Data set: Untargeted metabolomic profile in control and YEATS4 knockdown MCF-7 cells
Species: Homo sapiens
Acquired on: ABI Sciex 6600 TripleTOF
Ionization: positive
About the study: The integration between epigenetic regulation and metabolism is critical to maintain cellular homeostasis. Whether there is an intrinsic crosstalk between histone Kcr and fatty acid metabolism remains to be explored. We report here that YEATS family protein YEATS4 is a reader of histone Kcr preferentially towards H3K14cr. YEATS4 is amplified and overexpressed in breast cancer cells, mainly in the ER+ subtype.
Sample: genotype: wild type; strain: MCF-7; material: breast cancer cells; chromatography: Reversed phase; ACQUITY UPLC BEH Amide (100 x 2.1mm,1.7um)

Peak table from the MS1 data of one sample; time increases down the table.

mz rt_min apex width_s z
127.043 7.50 1.3e3 6 -
773.117 7.50 1.2e3 3 -
405.214 7.50 1.2e3 4 -
340.041 7.52 4.5e3 6 -
339.120 7.52 2.8e3 3 -
466.129 7.52 1.9e3 4 -
225.023 7.52 1.7e3 6 -
791.133 7.52 1.3e3 5 -
261.046 7.53 7.3e3 7 -
208.177 7.53 3.1e3 88 -
264.060 7.54 8.5e3 5 -
803.140 7.54 2.5e3 6 -
744.072 7.54 1.9e3 4 -
809.046 7.55 1.2e4 3 -
1178.156 7.55 8.9e3 2 -
722.091 7.55 8.8e3 3 1
1183.107 7.55 5.9e3 3 1
1008.115 7.55 4.0e3 3 1
292.995 7.55 3.7e3 3 -
716.994 7.55 2.7e3 4 -
729.072 7.55 2.4e3 3 -
1199.083 7.55 2.2e3 3 -
714.112 7.55 1.5e3 4 -
97.031 7.55 1.3e3 3 -
619.012 7.56 5.5e3 4 -
1002.114 7.56 4.7e3 3 -
826.069 7.56 4.4e3 3 -
274.981 7.56 4.0e3 3 -
802.090 7.56 2.6e3 4 -
625.031 7.56 2.5e3 3 -
244.049 7.56 2.2e3 5 -
158.955 7.56 1.3e3 8 -
338.090 7.57 6.6e3 7 -
786.120 7.57 5.1e3 4 -
261.260 7.57 1.4e3 6 -
905.165 7.57 1.4e3 5 -
947.210 7.58 3.4e3 3 1
969.197 7.58 2.0e3 4 -
1151.922 7.58 1.4e3 5 -
518.272 7.58 1.4e3 3 -
205.093 7.59 6.2e3 48 -
266.071 7.59 3.4e3 4 -
610.209 7.59 1.6e3 9 -
327.020 7.59 1.6e3 34 -
245.065 7.59 1.3e3 7 -
98.074 7.59 1.3e3 16 -
531.157 7.60 9.3e3 15 -
536.186 7.60 3.6e3 4 -
284.043 7.60 2.6e3 3 -
547.154 7.60 1.5e3 17 -
74.099 7.60 1.2e3 6 -
552.143 7.60 1.2e3 9 -
710.220 7.61 3.3e3 5 1
463.112 7.61 2.3e3 3 -
568.157 7.61 1.6e3 9 -
194.052 7.61 1.6e3 3 -
184.927 7.62 2.1e3 9 -
518.151 7.62 1.6e3 14 -
566.150 7.62 1.3e3 7 -
102.094 7.62 1.3e3 10 -
281.000 7.62 1.2e3 7 -
364.718 7.63 2.8e3 3 -
506.036 7.63 2.2e3 6 -
962.441 7.63 1.6e3 3 -
684.234 7.63 1.3e3 7 -
513.156 7.63 1.3e3 4 -
602.363 7.63 1.3e3 10 -
786.128 7.63 1.3e3 4 -
264.060 7.64 7.9e3 3 -
187.087 7.64 3.9e3 19 -
353.138 7.64 3.7e3 14 -
532.158 7.64 2.5e3 10 -
633.114 7.64 2.1e3 4 -
469.175 7.64 2.1e3 12 -
795.227 7.64 1.6e3 14 -
452.112 7.64 1.6e3 4 -
105.113 7.64 1.3e3 20 -
686.132 7.64 1.3e3 3 -
222.037 7.65 5.8e3 15 -
758.252 7.65 1.3e3 5 -
203.053 7.66 4.0e3 7 -
606.140 7.66 3.5e3 2 -
291.142 7.66 3.2e3 6 -
306.086 7.66 3.1e3 5 -
390.140 7.66 2.2e3 7 -
634.142 7.66 2.0e3 6 -
462.163 7.66 1.6e3 9 -
324.069 7.66 1.6e3 6 -
503.080 7.66 1.6e3 6 -
157.022 7.66 1.3e3 10 -
592.182 7.67 2.6e3 10 -
294.592 7.67 1.8e3 9 -
342.036 7.67 1.7e3 5 -
347.090 7.67 1.6e3 5 -
569.074 7.67 1.3e3 7 -
628.145 7.67 1.3e3 6 -
588.099 7.68 2.6e3 9 -
370.166 7.68 2.1e3 4 -
847.216 7.68 1.8e3 10 -
386.724 7.68 1.7e3 3 -
537.184 7.68 1.3e3 5 -
119.093 7.68 1.3e3 10 -
441.191 7.68 1.3e3 25 -
104.110 7.69 1.0e4 19 -
607.195 7.69 6.3e3 3 -
551.228 7.69 4.2e3 6 -
247.107 7.69 2.6e3 3 -
748.328 7.69 2.5e3 3 -
310.213 7.69 1.7e3 10 -
676.704 7.69 1.3e3 4 -
611.126 7.70 8.7e3 14 -
446.100 7.70 5.2e3 4 -
422.049 7.70 4.9e3 4 -
120.106 7.70 3.5e3 8 -
629.172 7.70 3.4e3 3 -
1064.511 7.70 2.4e3 4 -
295.073 7.70 2.2e3 3 -
243.083 7.70 2.0e3 12 -
466.001 7.70 1.7e3 9 -
332.575 7.70 1.7e3 6 2
811.439 7.70 1.3e3 5 -
601.063 7.70 1.3e3 12 -
610.076 7.70 1.3e3 9 -
438.721 7.71 8.9e3 2 -
146.986 7.71 6.6e3 15 -
80.976 7.71 6.4e3 13 -
366.035 7.71 5.7e3 8 -
279.169 7.71 5.2e3 5 -
450.036 7.71 3.8e3 11 -
592.191 7.71 3.0e3 10 -
126.007 7.71 2.1e3 20 -
565.163 7.71 2.0e3 9 -
744.116 7.71 1.7e3 6 -
794.202 7.71 1.4e3 12 -
572.215 7.71 1.3e3 14 -
389.135 7.72 1.2e4 12 -
1075.056 7.72 9.1e3 3 -
555.180 7.72 2.1e3 5 -
771.172 7.72 2.0e3 9 -
224.086 7.72 1.9e3 10 -
417.990 7.72 1.9e3 13 -
198.094 7.72 1.7e3 6 -
158.955 7.72 1.6e3 8 -
371.329 7.73 2.9e3 17 -
591.135 7.73 1.3e3 3 -
730.272 7.73 1.3e3 3 -
320.009 7.74 4.9e3 12 -
140.006 7.74 3.3e3 114 -
536.185 7.74 2.5e3 9 -
840.949 7.74 1.9e3 2 -
684.232 7.74 1.4e3 6 -
265.121 7.74 1.3e3 6 -
843.794 7.74 1.3e3 2 -
282.052 7.75 8.4e3 15 -
645.155 7.75 4.2e3 4 1
656.217 7.75 3.2e3 3 -
816.184 7.75 2.5e3 11 -
837.291 7.75 2.4e3 3 -
327.609 7.76 1.2e4 3 -
450.034 7.76 4.5e3 4 -
100.938 7.76 4.3e3 2 -
284.046 7.76 3.4e3 10 -
266.074 7.76 3.0e3 6 -
610.084 7.76 1.8e3 4 -
627.164 7.76 1.4e3 10 -
208.066 7.76 1.3e3 6 -
71.075 7.77 3.0e3 4 -
610.210 7.77 1.4e3 11 -
390.145 7.77 1.4e3 7 -
608.117 7.77 1.3e3 11 -
537.191 7.77 1.3e3 7 -
1054.227 7.78 9.3e3 4 -
1053.823 7.78 8.2e3 7 1
1054.030 7.78 8.1e3 7 1
1053.627 7.78 7.1e3 6 1
1054.428 7.78 6.2e3 4 -
633.108 7.78 3.2e3 6 -
640.076 7.78 1.8e3 4 -
1058.420 7.78 1.6e3 2 -
1058.224 7.78 1.3e3 7 -
264.057 7.79 8.3e3 11 -
878.522 7.79 7.6e3 6 -
612.154 7.79 7.0e3 7 -
372.559 7.79 5.9e3 5 2
915.208 7.79 5.6e3 4 -
878.354 7.79 5.6e3 6 3
582.192 7.79 3.5e3 3 -
532.163 7.79 3.4e3 6 -
325.057 7.79 2.6e3 2 -
927.195 7.79 2.2e3 2 -
878.191 7.79 2.2e3 9 2
1053.427 7.79 1.6e3 7 -
640.198 7.79 1.5e3 6 -
878.859 7.80 5.0e3 4 -
622.063 7.80 2.5e3 6 1
556.161 7.80 1.4e3 5 -
946.115 7.80 1.4e3 3 -
225.082 7.80 1.4e3 12 -
651.136 7.81 7.9e3 6 -
667.109 7.81 5.3e3 3 -
326.068 7.81 5.0e3 4 -
749.112 7.81 4.0e3 8 1
269.578 7.81 3.2e3 4 -
356.089 7.81 2.0e3 2 -
647.179 7.81 1.6e3 6 -
326.574 7.81 1.4e3 4 -
130.053 7.82 1.2e4 4 -
308.595 7.82 9.2e3 4 -
669.108 7.82 8.5e3 4 1
486.133 7.82 3.6e3 4 -
306.089 7.82 3.3e3 15 -
184.519 7.82 2.0e3 4 -
582.186 7.82 1.9e3 6 -
820.244 7.82 1.9e3 6 -
1017.209 7.82 1.8e3 7 -
1062.218 7.82 1.7e3 4 -
430.064 7.82 1.4e3 7 -
799.258 7.82 1.4e3 4 -
1041.241 7.82 1.2e3 2 -
399.159 7.84 8.2e3 6 -
818.242 7.84 4.8e3 7 -
538.150 7.84 4.5e3 4 1
551.152 7.84 2.1e3 6 -
335.078 7.84 1.7e3 15 -
1120.204 7.84 1.3e3 11 -
389.140 7.85 3.6e3 11 -
175.123 7.85 1.2e3 7 -
171.102 7.85 1.2e3 19 -
440.111 7.85 1.2e3 7 -
568.167 7.86 3.1e3 8 -
657.150 7.86 2.1e3 7 -
604.048 7.86 2.0e3 7 -
566.163 7.86 1.4e3 4 -
323.084 7.86 1.3e3 9 -
124.090 7.87 9.1e3 4 -
399.164 7.87 6.3e3 4 -
916.214 7.87 2.1e3 9 1
364.082 7.87 2.0e3 6 -
470.159 7.87 2.0e3 4 -
397.178 7.87 1.4e3 9 -
118.926 7.87 1.4e3 6 -
955.658 7.88 1.0e4 3 -
955.539 7.88 4.8e3 4 -
279.170 7.88 4.7e3 6 -
404.041 7.88 4.1e3 18 -
849.472 7.88 3.5e3 2 -
224.086 7.88 1.9e3 25 -
1094.167 7.88 1.6e3 2 -
601.360 7.89 8.6e3 11 1
394.103 7.89 7.5e3 8 1
955.406 7.89 7.2e3 3 2
628.379 7.89 5.7e3 5 -
179.053 7.89 3.6e3 27 -
567.195 7.89 3.5e3 2 -
956.028 7.89 2.5e3 4 -
565.160 7.89 2.2e3 6 -
320.009 7.89 1.8e3 13 -
542.087 7.89 1.7e3 17 -
1000.427 7.89 1.5e3 6 -
537.121 7.90 1.2e4 5 -
628.371 7.90 7.2e3 4 1
662.361 7.90 5.2e3 2 3
993.033 7.90 5.1e3 2 2
1130.248 7.90 4.8e3 2 -
537.622 7.90 3.5e3 6 1
158.956 7.90 3.2e3 15 -
217.114 7.90 3.1e3 9 -
624.679 7.90 2.4e3 3 -
936.015 7.90 2.2e3 2 2
775.240 7.90 2.2e3 2 -
562.332 7.90 1.7e3 2 2
1152.456 7.91 1.1e4 3 1
1073.235 7.91 6.5e3 8 1
1157.412 7.91 4.0e3 3 1
816.112 7.91 2.7e3 2 -
332.575 7.91 2.1e3 7 -
265.062 7.91 1.6e3 11 -
545.975 7.91 1.5e3 15 -
673.118 7.91 1.5e3 6 -
628.196 7.91 1.4e3 7 -
691.097 7.91 1.3e3 8 -
309.106 7.92 6.0e3 10 -
484.138 7.92 5.7e3 3 -
234.916 7.92 2.0e3 25 -
629.183 7.92 2.0e3 8 -
900.480 7.92 1.7e3 4 -
563.853 7.92 1.7e3 2 2
524.076 7.92 1.4e3 15 -
958.471 7.92 1.2e3 4 1
349.085 7.93 2.4e3 11 -
536.192 7.93 1.6e3 9 -
775.251 7.93 1.5e3 6 -
330.089 7.94 1.7e3 4 -
118.924 7.94 1.6e3 19 -
666.871 7.95 1.1e4 2 -
667.120 7.95 1.1e4 2 2
807.460 7.95 5.0e3 2 3
207.066 7.95 2.4e3 8 -
364.076 7.95 2.2e3 8 -
896.820 7.95 2.2e3 2 -
556.097 7.95 2.0e3 6 -
510.031 7.95 1.8e3 6 -
958.970 7.95 1.3e3 4 2
548.619 7.95 1.3e3 7 -
992.407 7.96 1.6e3 3 -
530.994 7.96 1.3e3 9 -
250.100 7.96 1.3e3 5 -
1095.217 7.96 1.2e3 8 -
264.059 7.97 9.8e3 16 -
258.120 7.97 8.3e3 23 -
845.341 7.97 4.8e3 3 -
310.105 7.97 2.0e3 6 -
699.422 7.97 1.9e3 8 -
304.109 7.97 1.8e3 19 -
126.006 7.97 1.5e3 11 -
666.146 7.97 1.4e3 13 -
487.093 7.97 1.2e3 6 -
925.074 7.98 5.2e3 2 -
636.165 7.98 4.0e3 7 -
925.283 7.98 2.9e3 3 -
345.092 7.98 2.3e3 9 -
878.195 7.98 2.0e3 3 3
427.007 7.98 1.2e3 10 -
866.151 7.99 5.0e3 3 -
924.880 7.99 3.5e3 3 -
925.475 7.99 2.6e3 2 -
780.431 7.99 2.5e3 3 -
371.327 7.99 2.1e3 7 -
246.190 7.99 1.6e3 4 -
177.964 7.99 1.2e3 26 -
1110.189 8.00 1.2e4 3 -
972.172 8.00 1.1e4 3 -
1110.625 8.00 9.7e3 3 -
1110.474 8.00 9.6e3 3 -
1113.760 8.00 5.6e3 3 -
974.165 8.00 5.4e3 3 2
1110.769 8.00 5.1e3 3 -
866.264 8.00 4.4e3 4 -
509.028 8.00 4.3e3 14 -
1113.475 8.00 4.2e3 3 -
1113.336 8.00 3.9e3 3 -
1109.911 8.00 3.8e3 4 1
974.791 8.00 3.7e3 3 -
864.377 8.00 3.2e3 3 -
998.540 8.00 2.9e3 3 -
1113.185 8.00 2.7e3 3 -
183.156 8.00 2.6e3 4 -
698.418 8.00 2.5e3 12 -
974.044 8.00 2.0e3 5 1
660.916 8.00 1.2e3 3 -
864.265 8.01 6.1e3 3 -
205.093 8.01 5.8e3 9 -
1036.554 8.01 4.7e3 2 -
648.116 8.01 4.6e3 4 -
701.085 8.01 3.8e3 2 -
444.049 8.01 3.7e3 16 -
502.023 8.01 3.6e3 11 -
1111.054 8.01 3.3e3 3 -
526.317 8.01 3.1e3 3 -
83.012 8.01 2.7e3 22 -
1018.295 8.01 2.1e3 3 -
917.241 8.01 2.0e3 4 -
71.953 8.01 1.6e3 7 -
112.053 8.01 1.6e3 6 -
323.005 8.01 1.6e3 4 -
506.975 8.01 1.4e3 7 -
681.626 8.02 1.2e4 3 -
286.098 8.02 5.4e3 18 1
908.495 8.02 5.0e3 3 1
681.376 8.02 4.8e3 2 -
908.837 8.02 3.9e3 3 -
530.003 8.02 3.4e3 17 -
717.734 8.02 3.3e3 3 -
349.086 8.02 1.9e3 15 -
1018.039 8.02 1.8e3 4 -
526.566 8.02 1.5e3 3 -
462.163 8.02 1.3e3 19 -
888.168 8.02 1.3e3 4 -
591.127 8.02 1.2e3 17 -
652.666 8.02 1.2e3 2 -
953.749 8.03 7.2e3 3 2
682.125 8.03 3.9e3 3 -
180.095 8.03 2.2e3 7 -
258.672 8.03 2.1e3 6 -
289.060 8.03 1.4e3 13 -
954.002 8.04 8.7e3 3 1
484.995 8.04 4.8e3 13 1
250.995 8.04 3.9e3 6 -
651.147 8.04 3.3e3 4 -
825.452 8.04 2.3e3 3 -
821.193 8.04 1.8e3 3 -
366.040 8.04 1.8e3 13 -
225.079 8.04 1.3e3 9 -
991.023 8.05 4.0e3 3 2
248.105 8.05 3.0e3 13 -
892.329 8.05 2.6e3 4 -
245.066 8.05 2.4e3 25 -
345.094 8.05 2.2e3 8 -
870.347 8.05 1.7e3 6 -
887.372 8.05 1.2e3 4 -
